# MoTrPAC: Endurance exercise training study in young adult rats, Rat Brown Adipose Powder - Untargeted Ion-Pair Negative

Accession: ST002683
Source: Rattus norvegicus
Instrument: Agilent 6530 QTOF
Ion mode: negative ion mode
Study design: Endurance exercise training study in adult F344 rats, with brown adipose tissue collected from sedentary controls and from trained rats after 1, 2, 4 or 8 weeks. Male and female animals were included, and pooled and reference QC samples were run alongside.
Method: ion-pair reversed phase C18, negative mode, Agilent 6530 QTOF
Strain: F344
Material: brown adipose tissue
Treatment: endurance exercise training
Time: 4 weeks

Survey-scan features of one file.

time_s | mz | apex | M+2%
545 | 482.103 | 2.4e3 | -
545 | 652.171 | 2.3e3 | -
546 | 1090.753 | 2.7e3 | -
546 | 731.102 | 2.5e3 | -
546 | 773.197 | 2.4e3 | -
547 | 650.097 | 4.7e3 | -
547 | 844.359 | 3.0e3 | -
547 | 247.057 | 2.6e3 | -
548 | 1166.273 | 1.2e4 | 31
548 | 1007.238 | 7.7e3 | 33
548 | 1194.786 | 4.5e3 | -
548 | 1029.219 | 3.2e3 | -
548 | 740.085 | 2.9e3 | -
549 | 576.105 | 7.4e3 | -
549 | 1188.256 | 5.5e3 | 47
549 | 683.109 | 2.6e3 | -
550 | 485.101 | 1.3e4 | 19
550 | 146.966 | 9.8e3 | -
550 | 279.010 | 4.6e3 | -
550 | 397.036 | 4.3e3 | -
550 | 625.159 | 4.0e3 | -
550 | 1097.253 | 2.4e3 | -
551 | 117.020 | 9.8e3 | -
551 | 272.994 | 2.8e3 | -
551 | 1038.020 | 2.6e3 | -
551 | 201.997 | 2.4e3 | -
551 | 214.988 | 2.4e3 | -
551 | 290.966 | 2.3e3 | -
551 | 342.005 | 2.3e3 | -
552 | 338.066 | 6.1e3 | -
552 | 765.158 | 3.8e3 | -
553 | 350.038 | 6.6e3 | -
553 | 1043.694 | 3.2e3 | -
553 | 354.061 | 2.7e3 | -
553 | 250.021 | 2.3e3 | -
554 | 304.062 | 1.0e4 | -
554 | 341.085 | 7.0e3 | -
554 | 232.011 | 3.5e3 | -
554 | 938.177 | 2.7e3 | -
555 | 176.936 | 1.2e4 | -
555 | 949.157 | 1.2e4 | 9
555 | 192.018 | 1.1e4 | -
555 | 1065.666 | 9.4e3 | -
555 | 1171.184 | 9.3e3 | -
555 | 629.135 | 8.4e3 | -
555 | 1036.164 | 8.3e3 | -
555 | 536.069 | 8.3e3 | -
555 | 1092.121 | 8.2e3 | 16
555 | 564.064 | 7.5e3 | -
555 | 403.055 | 6.9e3 | -
555 | 1181.672 | 6.4e3 | -
555 | 854.127 | 6.3e3 | -
555 | 523.013 | 5.4e3 | -
555 | 923.104 | 5.3e3 | -
555 | 295.006 | 5.1e3 | -
555 | 970.635 | 4.9e3 | -
555 | 1076.657 | 3.9e3 | -
555 | 519.041 | 3.9e3 | -
555 | 309.954 | 3.8e3 | -
555 | 120.981 | 3.3e3 | -
555 | 1087.146 | 3.2e3 | -
555 | 459.014 | 3.0e3 | -
555 | 1149.213 | 2.8e3 | -
555 | 198.918 | 2.3e3 | -
556 | 311.977 | 6.4e3 | -
556 | 881.085 | 6.4e3 | -
556 | 768.128 | 5.3e3 | -
556 | 163.937 | 5.0e3 | -
556 | 670.050 | 5.0e3 | 14
556 | 1182.175 | 4.3e3 | -
556 | 1114.108 | 4.3e3 | -
556 | 181.948 | 3.8e3 | -
556 | 1058.150 | 3.5e3 | -
556 | 718.147 | 2.9e3 | -
556 | 730.078 | 2.9e3 | -
556 | 1192.662 | 2.8e3 | -
556 | 979.162 | 2.8e3 | -
556 | 1045.176 | 2.4e3 | -
556 | 308.003 | 2.4e3 | -
557 | 676.064 | 8.5e3 | -
557 | 557.092 | 7.9e3 | -
557 | 903.067 | 3.8e3 | -
558 | 1120.117 | 5.3e3 | -
558 | 909.082 | 4.3e3 | -
558 | 506.042 | 2.8e3 | -
559 | 528.024 | 4.0e3 | -
559 | 404.150 | 3.8e3 | -
560 | 635.123 | 8.3e3 | -
560 | 1079.174 | 6.6e3 | -
560 | 322.045 | 5.5e3 | -
560 | 1048.124 | 5.0e3 | -
560 | 868.137 | 3.3e3 | -
560 | 931.134 | 3.2e3 | -
560 | 720.102 | 2.3e3 | -
561 | 798.065 | 1.2e4 | 14
561 | 837.088 | 1.0e4 | -
561 | 146.966 | 8.5e3 | -
561 | 626.051 | 7.1e3 | -
561 | 1009.101 | 3.2e3 | -
561 | 859.069 | 2.7e3 | -
562 | 1170.125 | 9.8e3 | -
562 | 1179.195 | 6.3e3 | -
562 | 622.070 | 5.1e3 | -
562 | 689.049 | 5.1e3 | -
562 | 672.008 | 4.9e3 | -
562 | 820.047 | 4.9e3 | -
562 | 1192.105 | 4.7e3 | -
562 | 643.117 | 4.5e3 | 25
563 | 1131.101 | 1.1e4 | 16
563 | 1153.085 | 5.6e3 | -
563 | 1175.066 | 2.4e3 | -
564 | 839.092 | 1.3e4 | -
564 | 133.014 | 6.1e3 | -
564 | 289.018 | 3.0e3 | -
565 | 1010.078 | 4.1e3 | -
566 | 691.051 | 1.2e4 | 7
566 | 706.001 | 5.3e3 | -
566 | 704.042 | 4.9e3 | -
566 | 644.029 | 4.0e3 | -
566 | 975.119 | 3.7e3 | -
566 | 784.058 | 2.4e3 | -
567 | 1142.117 | 1.0e4 | 13
567 | 707.015 | 8.0e3 | 11
567 | 861.074 | 4.9e3 | -
567 | 953.136 | 4.3e3 | -
567 | 710.060 | 4.1e3 | -
567 | 726.031 | 3.1e3 | -
568 | 1164.101 | 6.6e3 | 22
568 | 798.012 | 6.4e3 | 18
568 | 791.994 | 2.4e3 | -
569 | 386.034 | 6.9e3 | 12
569 | 614.129 | 5.0e3 | -
569 | 524.113 | 4.4e3 | -
569 | 557.019 | 3.2e3 | -
569 | 620.015 | 3.0e3 | -
569 | 803.104 | 2.8e3 | -
569 | 882.989 | 2.5e3 | -
570 | 363.035 | 3.9e3 | -
570 | 259.019 | 3.7e3 | -
571 | 174.041 | 7.7e3 | -
571 | 217.003 | 3.6e3 | -
571 | 663.086 | 2.9e3 | -
571 | 354.044 | 2.5e3 | -
571 | 130.944 | 2.3e3 | -
572 | 698.122 | 7.3e3 | -
572 | 676.091 | 2.7e3 | -
573 | 695.033 | 4.9e3 | -
573 | 686.123 | 4.1e3 | -
573 | 689.019 | 2.3e3 | -
574 | 673.052 | 1.1e4 | 6
574 | 610.057 | 4.7e3 | 22
574 | 161.914 | 2.4e3 | -
575 | 810.025 | 3.5e3 | -
575 | 489.074 | 3.0e3 | -
575 | 851.104 | 2.8e3 | -
576 | 725.045 | 8.3e3 | 10
577 | 392.114 | 3.4e3 | -
577 | 225.927 | 2.3e3 | -
578 | 749.190 | 7.5e3 | 24
578 | 404.150 | 6.7e3 | -
578 | 1147.149 | 3.0e3 | -
578 | 1169.127 | 2.6e3 | -
579 | 750.001 | 6.8e3 | -
579 | 659.008 | 6.0e3 | -
579 | 576.074 | 5.1e3 | -
579 | 834.980 | 4.3e3 | -
579 | 791.081 | 3.4e3 | -
579 | 1170.215 | 2.8e3 | -
579 | 743.984 | 2.4e3 | -
580 | 1183.081 | 8.7e3 | -
580 | 1155.084 | 6.9e3 | 24
580 | 1177.065 | 5.5e3 | 24
580 | 656.032 | 5.2e3 | -
580 | 662.049 | 4.9e3 | -
580 | 834.089 | 4.5e3 | -
580 | 905.127 | 4.0e3 | 18
580 | 657.990 | 3.7e3 | -
581 | 382.101 | 3.2e3 | -
581 | 678.023 | 2.8e3 | -
582 | 788.068 | 1.2e4 | -
582 | 682.129 | 1.1e4 | 11
582 | 687.050 | 1.0e4 | 10
582 | 810.050 | 5.8e3 | 14
582 | 135.030 | 2.8e3 | -
582 | 1171.142 | 2.3e3 | -
583 | 1023.070 | 9.0e3 | 13
583 | 675.069 | 3.1e3 | -
584 | 160.044 | 8.6e3 | -
584 | 115.004 | 5.4e3 | -
584 | 245.023 | 3.7e3 | -
584 | 678.097 | 3.6e3 | -
584 | 962.068 | 3.5e3 | -
584 | 1045.053 | 3.2e3 | -
584 | 207.015 | 3.0e3 | -
585 | 526.995 | 4.2e3 | -
585 | 504.077 | 2.8e3 | -
586 | 402.996 | 9.8e3 | -
586 | 59.015 | 5.2e3 | -
586 | 184.987 | 4.4e3 | -
586 | 137.039 | 2.5e3 | -
